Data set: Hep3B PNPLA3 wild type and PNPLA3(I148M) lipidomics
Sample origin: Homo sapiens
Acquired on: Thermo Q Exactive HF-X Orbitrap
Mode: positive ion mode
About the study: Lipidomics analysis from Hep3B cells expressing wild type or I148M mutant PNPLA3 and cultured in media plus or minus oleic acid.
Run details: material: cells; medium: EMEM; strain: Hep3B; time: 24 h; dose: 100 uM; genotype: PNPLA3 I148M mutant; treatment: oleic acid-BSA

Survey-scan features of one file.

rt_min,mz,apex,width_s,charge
17.08,876.6852,1.4e6,24,1
17.08,780.6273,7.4e5,6,1
17.08,706.6817,6.3e5,7,-
17.10,383.3309,6.3e5,6,-
17.11,802.6324,8.0e6,7,1
17.11,824.6143,6.5e5,6,1
17.16,1027.9112,1.1e6,151,1
17.16,575.5037,7.0e5,8,-
17.17,745.6567,5.8e6,187,-
17.17,723.6018,4.5e6,160,-
17.17,729.6604,2.5e6,178,-
17.17,1028.7897,1.7e6,7,1
17.19,662.6449,2.0e6,6,1
17.19,644.6344,1.4e6,6,1
17.19,727.5638,9.7e5,14,1
17.22,624.6290,1.2e6,6,1
17.25,844.6793,7.4e6,22,1
17.25,802.6716,2.3e6,18,1
17.25,820.7047,7.3e5,9,-
17.25,892.6751,7.0e5,14,-
17.26,776.6530,3.0e6,19,1
17.26,650.6429,1.2e6,5,1
17.26,821.7076,6.4e5,11,1
17.30,984.9053,4.7e6,4,1
17.30,384.3256,8.2e5,171,-
17.30,878.6586,8.1e5,5,1
17.30,896.7105,6.2e5,15,-
17.31,1011.9174,5.0e6,6,1
17.31,989.8617,3.6e6,6,1
17.31,1026.9466,1.0e6,8,1
17.31,1025.9328,8.5e5,6,-
17.31,905.6707,7.3e5,13,1
17.33,947.9115,4.9e6,6,1
17.33,803.6355,1.9e6,8,1
17.33,698.6089,7.5e5,10,-
17.33,668.6545,6.2e5,6,1
17.34,852.6846,3.8e6,22,1
17.34,369.3515,1.7e6,10,-
17.34,703.5687,1.0e6,10,1
17.34,701.5485,8.7e5,6,-
17.34,696.5929,7.1e5,5,1
17.34,370.3549,7.0e5,6,-
17.34,822.5494,6.5e5,10,-
17.34,808.9369,6.5e5,11,-
17.36,548.5400,7.6e5,5,1
17.37,620.6336,4.0e6,5,1
17.37,1164.8334,8.7e5,7,1
17.37,642.6158,6.6e5,5,-
17.39,680.6669,2.7e6,7,-
17.41,269.2264,1.7e6,6,1
17.41,828.6460,1.2e6,7,1
17.41,878.6993,1.0e6,28,1
17.43,1128.3160,2.0e6,5,1
17.43,624.6286,7.4e5,5,1
17.43,536.5771,6.3e5,5,-
17.45,668.6184,3.4e6,6,1
17.45,673.5743,2.4e6,6,1
17.45,313.2738,7.4e5,4,-
17.45,633.5821,6.5e5,4,1
17.45,689.5487,6.3e5,4,1
17.46,1283.1583,6.8e6,6,1
17.46,395.3521,2.6e6,5,1
17.46,715.5635,2.4e6,4,-
17.46,1288.1131,1.7e6,6,1
17.46,1310.1686,1.7e6,6,1
17.47,699.5896,7.4e6,5,1
17.47,1246.1629,2.3e6,6,1
17.47,339.2895,2.1e6,5,1
17.47,659.5959,1.6e6,4,1
17.47,1376.1924,1.0e6,4,1
17.47,600.6082,9.1e5,6,1
17.49,834.7180,1.6e6,5,1
17.49,839.6765,1.3e6,5,1
17.49,865.6899,1.1e6,7,1
17.49,818.6627,1.0e6,24,1
17.49,725.6100,9.8e5,53,-
17.50,860.7342,1.2e6,9,1
17.50,720.6511,9.9e5,5,1
17.50,383.3308,6.7e5,5,-
17.52,891.7046,8.3e5,5,-
17.52,886.7492,8.0e5,6,-
17.52,887.7484,7.7e5,7,-
17.52,724.6602,7.5e5,5,-
17.54,995.9116,6.5e5,7,1
17.55,656.6319,2.4e6,5,1
17.55,678.6879,1.3e6,5,1
17.55,647.5590,9.3e5,7,1
17.55,810.7185,8.5e5,5,1
17.55,837.7336,8.3e5,7,-
17.57,823.6773,1.9e6,35,1
17.58,936.7667,7.7e5,7,1
17.60,673.5745,1.6e6,5,1
17.60,662.6450,1.0e6,5,-
17.60,644.6349,7.1e5,5,-
17.61,816.6507,1.0e6,8,1
17.61,854.6581,7.8e5,6,1
17.66,676.6607,4.2e6,6,1
17.66,698.6429,3.1e6,7,1
17.66,658.6499,2.6e6,6,1
17.66,720.6976,7.2e5,6,1
